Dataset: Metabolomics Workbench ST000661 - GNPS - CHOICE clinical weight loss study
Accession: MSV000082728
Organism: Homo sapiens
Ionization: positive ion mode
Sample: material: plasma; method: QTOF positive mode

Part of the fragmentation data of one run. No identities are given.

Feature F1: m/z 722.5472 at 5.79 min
major (>25%): 722.5517
minor (<25%): 79.0569 / 86.1010 / 184.0743 / 280.2681 / 346.0107 / 462.8082 / 502.4983 / 520.5059 / 520.5499 / 652.4228 / 682.4435 / 682.4690 / 693.0155

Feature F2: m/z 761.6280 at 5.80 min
major (>25%): 184.0731 / 703.5754

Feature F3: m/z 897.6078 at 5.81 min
major (>25%): 703.5746
minor (<25%): 184.0739 / 897.6088

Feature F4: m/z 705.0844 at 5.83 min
major (>25%): 184.0735
minor (<25%): 125.0002 / 185.0764

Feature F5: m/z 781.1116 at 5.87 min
major (>25%): 184.0736
minor (<25%): 125.0021 / 756.5449 / 756.5698 / 778.5365 / 779.5365

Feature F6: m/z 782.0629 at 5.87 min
major (>25%): 184.0737
minor (<25%): 125.0007 / 185.0763 / 780.0973 / 782.0621

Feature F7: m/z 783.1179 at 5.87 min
major (>25%): 184.0737
minor (<25%): 125.0003

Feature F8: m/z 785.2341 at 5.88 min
major (>25%): 184.0728 / 185.0768
minor (<25%): 125.0007 / 186.0758 / 766.5374 / 782.1232 / 783.5617

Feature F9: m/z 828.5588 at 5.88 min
major (>25%): 828.5523
minor (<25%): 146.9807 / 184.0739 / 623.5148 / 645.4847 / 645.5240 / 769.4736 / 770.5543 / 825.9432

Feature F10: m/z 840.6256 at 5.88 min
major (>25%): 782.5686
minor (<25%): 184.0735 / 840.6169

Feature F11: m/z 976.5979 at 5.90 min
major (>25%): 782.5702
minor (<25%): 184.0738 / 976.5977

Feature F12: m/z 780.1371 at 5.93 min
major (>25%): 184.0730 / 502.3340 / 504.3431 / 583.4609 / 695.4537 / 707.4559 / 720.4648 / 752.5825 / 755.5343 / 766.5334
minor (<25%): 464.3124 / 526.3589 / 609.5047 / 759.9318

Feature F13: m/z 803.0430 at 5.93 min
major (>25%): 184.0727 / 744.5579 / 803.0486
minor (<25%): 502.3340 / 503.3308 / 600.4976 / 603.5350 / 619.4809 / 619.5020 / 661.9291 / 662.9529 / 744.6075 / 751.5849 / 801.5413

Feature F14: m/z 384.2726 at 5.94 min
major (>25%): 162.9468 / 375.2673 / 384.2747
minor (<25%): 86.0990 / 104.1063 / 118.9216 / 136.9324 / 184.0704 / 222.0224 / 240.0350 / 262.2557 / 264.2675 / 266.1664 / 375.2984

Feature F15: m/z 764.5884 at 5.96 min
major (>25%): 184.0735 / 623.5031
minor (<25%): 337.2760 / 706.5380

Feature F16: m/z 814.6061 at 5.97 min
major (>25%): 184.0731 / 756.5555
minor (<25%): 599.5170 / 621.4847 / 673.5199 / 745.4901 / 754.5480 / 755.4660 / 779.5515 / 804.5554 / 811.9891

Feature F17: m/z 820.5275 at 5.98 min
major (>25%): 820.5267
minor (<25%): 162.9548 / 184.0733 / 185.0757 / 186.0791 / 478.3284 / 599.5056 / 637.4525 / 637.4725 / 761.4521 / 817.9130 / 818.0116

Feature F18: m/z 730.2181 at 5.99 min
major (>25%): 184.0737
minor (<25%): 124.9992 / 185.0773 / 711.5784 / 727.2638 / 728.2630

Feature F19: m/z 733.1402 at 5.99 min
major (>25%): 184.0732
minor (<25%): 125.0002 / 185.0748 / 730.2346

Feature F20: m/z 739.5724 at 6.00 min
major (>25%): 739.5658
minor (<25%): 184.0733 / 365.3435 / 550.4984 / 556.5038 / 556.5302 / 598.4753 / 598.4955 / 680.4872

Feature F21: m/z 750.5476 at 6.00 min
major (>25%): 184.0764 / 609.4887 / 680.4841 / 691.4698

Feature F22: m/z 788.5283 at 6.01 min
major (>25%): 184.0736 / 450.3081 / 549.4878 / 647.5042 / 729.4879 / 770.4978
minor (<25%): 477.2862 / 478.3258 / 550.3234 / 550.3429 / 649.9433 / 660.4360 / 729.5198 / 785.4567

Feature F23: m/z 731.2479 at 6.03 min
major (>25%): 184.0740
minor (<25%): 125.0006 / 185.0773 / 186.0803 / 522.5306

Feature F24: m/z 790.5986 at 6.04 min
major (>25%): 184.0742 / 732.5555
minor (<25%): 649.5234

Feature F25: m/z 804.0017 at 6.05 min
major (>25%): 184.0738 / 782.5735 / 783.5654
minor (<25%): 125.0036 / 185.0772 / 784.5973

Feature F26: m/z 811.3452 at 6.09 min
major (>25%): 184.0736
minor (<25%): 124.9988 / 185.0758 / 186.0771 / 626.5231 / 628.5430 / 808.0078 / 809.5750

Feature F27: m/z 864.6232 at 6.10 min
major (>25%): 806.5673
minor (<25%): 184.0729 / 864.6204

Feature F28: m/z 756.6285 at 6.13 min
major (>25%): 184.0738
minor (<25%): 125.0011 / 185.0772

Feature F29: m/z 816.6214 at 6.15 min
major (>25%): 184.0741 / 758.5690
minor (<25%): 125.0012 / 782.5687

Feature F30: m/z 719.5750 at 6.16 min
major (>25%): 184.0737 / 185.0767
minor (<25%): 125.0059 / 186.0790

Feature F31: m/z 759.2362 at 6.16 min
major (>25%): 184.0743
minor (<25%): 125.0006

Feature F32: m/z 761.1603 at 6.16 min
major (>25%): 184.0738 / 185.0769
minor (<25%): 125.0005 / 186.0781 / 758.1760

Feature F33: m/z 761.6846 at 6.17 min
major (>25%): 184.0742 / 185.0768 / 186.0783
minor (<25%): 125.0003 / 187.0810 / 759.1653

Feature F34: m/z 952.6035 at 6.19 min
major (>25%): 758.5678
minor (<25%): 184.0738 / 952.5975

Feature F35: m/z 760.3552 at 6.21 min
major (>25%): 184.0745
minor (<25%): 125.0008 / 185.0771 / 186.0784 / 758.1675

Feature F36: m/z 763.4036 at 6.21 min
major (>25%): 184.0742 / 185.0782 / 186.0789
minor (<25%): 124.9992 / 187.0802 / 188.0836 / 623.5031 / 760.5701

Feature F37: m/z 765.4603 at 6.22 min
major (>25%): 624.5073
minor (<25%): 623.5053

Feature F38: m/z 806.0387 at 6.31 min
major (>25%): 184.0739 / 623.4985 / 747.4924 / 784.5804 / 785.5807
minor (<25%): 185.0769 / 503.3402 / 622.4977 / 747.5133 / 747.5685 / 786.5831

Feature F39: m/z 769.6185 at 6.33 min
major (>25%): 580.5391
minor (<25%): 184.0733 / 579.5368 / 752.5530

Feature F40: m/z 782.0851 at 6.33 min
major (>25%): 184.0735 / 580.5377
minor (<25%): 579.5378 / 598.4966 / 722.4957 / 779.1551

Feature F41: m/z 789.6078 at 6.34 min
major (>25%): 184.0740 / 789.6017
minor (<25%): 124.9998 / 185.0771 / 186.0778 / 187.0808 / 604.5356 / 786.5818 / 786.6078

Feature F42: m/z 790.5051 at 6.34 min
major (>25%): 184.0737 / 649.5187
minor (<25%): 550.3299

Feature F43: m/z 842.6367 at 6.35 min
major (>25%): 784.5863 / 842.6306
minor (<25%): 184.0733

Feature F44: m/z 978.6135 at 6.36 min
major (>25%): 784.5862
minor (<25%): 184.0734 / 978.6154

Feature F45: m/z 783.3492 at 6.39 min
major (>25%): 184.0734
minor (<25%): 125.0009 / 185.0771 / 478.3282 / 528.3491 / 759.5739 / 772.5862

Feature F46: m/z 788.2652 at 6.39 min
major (>25%): 184.0733 / 185.0764
minor (<25%): 125.0011 / 186.0776 / 187.0797 / 772.5701 / 773.5977 / 785.1110 / 785.5981 / 786.5944

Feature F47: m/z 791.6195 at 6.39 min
major (>25%): 184.0730 / 650.5244
minor (<25%): 185.0761 / 480.3418 / 550.3300 / 649.5255 / 732.5389 / 789.0103

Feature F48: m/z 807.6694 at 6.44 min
major (>25%): 184.0735 / 748.4985
minor (<25%): 602.5248 / 623.5012 / 624.5053 / 789.6301

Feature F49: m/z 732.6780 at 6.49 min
major (>25%): 184.0742
minor (<25%): 125.0006 / 185.0769 / 714.5989

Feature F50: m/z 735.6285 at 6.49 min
major (>25%): 184.0738
minor (<25%): 125.0006 / 185.0768 / 733.2409

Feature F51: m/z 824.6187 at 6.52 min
major (>25%): 824.6095
minor (<25%): 184.0732 / 185.0764 / 186.0769 / 198.0877 / 766.5709 / 818.6044

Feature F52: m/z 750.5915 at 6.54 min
major (>25%): 364.2612 / 365.2661 / 385.2744 / 386.2773 / 387.2793 / 609.5212
minor (<25%): 184.0730 / 363.2886 / 366.2658 / 509.2868 / 510.2838 / 608.5161 / 732.5144 / 748.1764

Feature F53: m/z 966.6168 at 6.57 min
major (>25%): 772.5844
minor (<25%): 184.0738 / 966.6171

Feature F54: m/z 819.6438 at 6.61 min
major (>25%): 184.0732 / 761.5892
minor (<25%): 185.0769 / 760.5845 / 817.0251

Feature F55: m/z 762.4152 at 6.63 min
major (>25%): 184.0738 / 185.0764
minor (<25%): 124.9999 / 186.0777 / 760.1763

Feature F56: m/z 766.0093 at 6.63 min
major (>25%): 184.0739 / 185.0762 / 580.5402
minor (<25%): 186.0785 / 187.0801 / 188.0806 / 579.5367 / 625.5181 / 762.5858

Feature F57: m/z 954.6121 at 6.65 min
major (>25%): 760.5835
minor (<25%): 184.0732 / 954.6144

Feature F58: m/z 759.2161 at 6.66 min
major (>25%): 184.0754
minor (<25%): 86.1003 / 124.9993 / 185.0792

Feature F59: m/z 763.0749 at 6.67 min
major (>25%): 184.0745 / 185.0774
minor (<25%): 125.0011 / 186.0784

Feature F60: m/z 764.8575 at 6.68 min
major (>25%): 579.5357
minor (<25%): 184.0746 / 185.0776 / 186.0786

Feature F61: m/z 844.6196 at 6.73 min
major (>25%): 184.0741 / 786.6009 / 844.6236
minor (<25%): 834.6010

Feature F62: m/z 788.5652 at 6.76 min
major (>25%): 184.0744 / 185.0771
minor (<25%): 125.0004 / 186.0784 / 786.1108

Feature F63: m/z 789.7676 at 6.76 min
major (>25%): 184.0743 / 185.0770 / 186.0783
minor (<25%): 125.0003 / 187.0806 / 787.1096

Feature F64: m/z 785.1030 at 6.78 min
major (>25%): 184.0736
minor (<25%): 125.0016 / 185.0759

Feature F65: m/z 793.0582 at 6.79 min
major (>25%): 184.0732 / 651.5359
minor (<25%): 187.0885 / 341.2979 / 652.5424

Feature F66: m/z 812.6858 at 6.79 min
major (>25%): 184.0739 / 185.0764
minor (<25%): 125.0001 / 186.0777 / 810.0248

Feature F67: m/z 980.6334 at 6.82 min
major (>25%): 786.5998
minor (<25%): 184.0729 / 980.6284

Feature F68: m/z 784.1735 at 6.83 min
major (>25%): 184.0740
minor (<25%): 125.0006 / 185.0788

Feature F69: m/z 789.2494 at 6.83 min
major (>25%): 184.0737 / 185.0762
minor (<25%): 125.0004 / 186.0784 / 787.6071

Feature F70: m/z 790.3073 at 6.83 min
major (>25%): 184.0737 / 185.0770 / 186.0781
minor (<25%): 86.0978 / 124.9988 / 187.0822 / 787.1108 / 788.6008

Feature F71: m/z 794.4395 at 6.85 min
major (>25%): 184.0736 / 653.5417
minor (<25%): 651.5388 / 652.5402

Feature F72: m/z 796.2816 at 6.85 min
major (>25%): 184.0732 / 786.5992 / 787.6035 / 788.6060
minor (<25%): 185.0772

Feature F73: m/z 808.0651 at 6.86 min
major (>25%): 184.0740 / 749.5073 / 786.5993 / 788.6011
minor (<25%): 146.9827 / 185.0836 / 625.5356 / 652.5334 / 749.5289 / 749.5529 / 772.6881 / 787.6005 / 787.6384

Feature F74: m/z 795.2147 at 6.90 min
major (>25%): 184.0734 / 786.5997

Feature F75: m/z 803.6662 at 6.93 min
major (>25%): 803.6575
minor (<25%): 184.0736 / 185.0781 / 604.5382 / 744.6076 / 745.5923 / 785.6484

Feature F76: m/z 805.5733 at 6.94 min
major (>25%): 805.5806
minor (<25%): 184.0736 / 185.0773 / 186.0815 / 502.3251 / 506.3584 / 603.5367 / 622.5671 / 627.5892 / 663.4388 / 746.5082 / 746.5353 / 746.5718 / 747.6058

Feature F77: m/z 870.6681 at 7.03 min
major (>25%): 812.6168
minor (<25%): 184.0730 / 870.6659

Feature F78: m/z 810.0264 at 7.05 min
major (>25%): 184.0735
minor (<25%): 185.0770 / 626.5125 / 750.5094 / 784.5696 / 791.6591

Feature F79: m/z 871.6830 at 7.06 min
major (>25%): 813.6192
minor (<25%): 184.0727 / 812.6149 / 871.6770

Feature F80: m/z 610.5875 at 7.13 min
major (>25%): 59.0638 / 610.5847
minor (<25%): 264.2682 / 311.2577 / 311.2707 / 312.2626 / 337.2820 / 338.2869 / 339.2862 / 534.5289 / 552.5175 / 552.5605 / 575.4958 / 593.5054

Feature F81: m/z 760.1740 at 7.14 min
major (>25%): 184.0739
minor (<25%): 125.0006 / 741.6355

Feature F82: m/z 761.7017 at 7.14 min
major (>25%): 184.0737 / 185.0765
minor (<25%): 186.0776 / 743.6321 / 759.2283

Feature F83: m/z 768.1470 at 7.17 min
major (>25%): 184.0730 / 185.0767 / 579.5466 / 764.6176
minor (<25%): 124.9990 / 184.0858 / 186.0784

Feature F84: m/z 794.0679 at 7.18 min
major (>25%): 184.0734
minor (<25%): 185.0761 / 507.3658 / 653.5540 / 786.6189 / 794.0613

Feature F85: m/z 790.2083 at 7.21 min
major (>25%): 184.0740
minor (<25%): 125.0008 / 185.0771 / 579.5325 / 787.1322

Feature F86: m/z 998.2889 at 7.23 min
major (>25%): 184.0736 / 355.0715 / 445.1203 / 998.2922
minor (<25%): 125.0004 / 281.0518 / 341.0201 / 371.1002 / 429.0896 / 503.1028 / 793.6641 / 811.6705 / 963.2410 / 963.2598

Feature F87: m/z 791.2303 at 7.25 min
major (>25%): 184.0735 / 185.0778
minor (<25%): 86.1026 / 125.0002 / 186.0798 / 788.1442

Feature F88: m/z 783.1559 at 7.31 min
major (>25%): 184.0737
minor (<25%): 125.0007

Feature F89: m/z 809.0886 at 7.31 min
major (>25%): 184.0730 / 625.5683 / 749.5550 / 788.6133
minor (<25%): 125.0005 / 185.0706 / 624.5667 / 625.5176 / 625.6252 / 749.5743 / 788.6459 / 809.0767

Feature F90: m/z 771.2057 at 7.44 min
major (>25%): 184.0706 / 492.9091

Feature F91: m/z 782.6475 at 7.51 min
major (>25%): 184.0731 / 602.5855 / 764.6418 / 782.6502
minor (<25%): 262.2534 / 577.5213 / 584.5765 / 599.5009 / 620.5977 / 641.5784 / 641.5966 / 723.4975
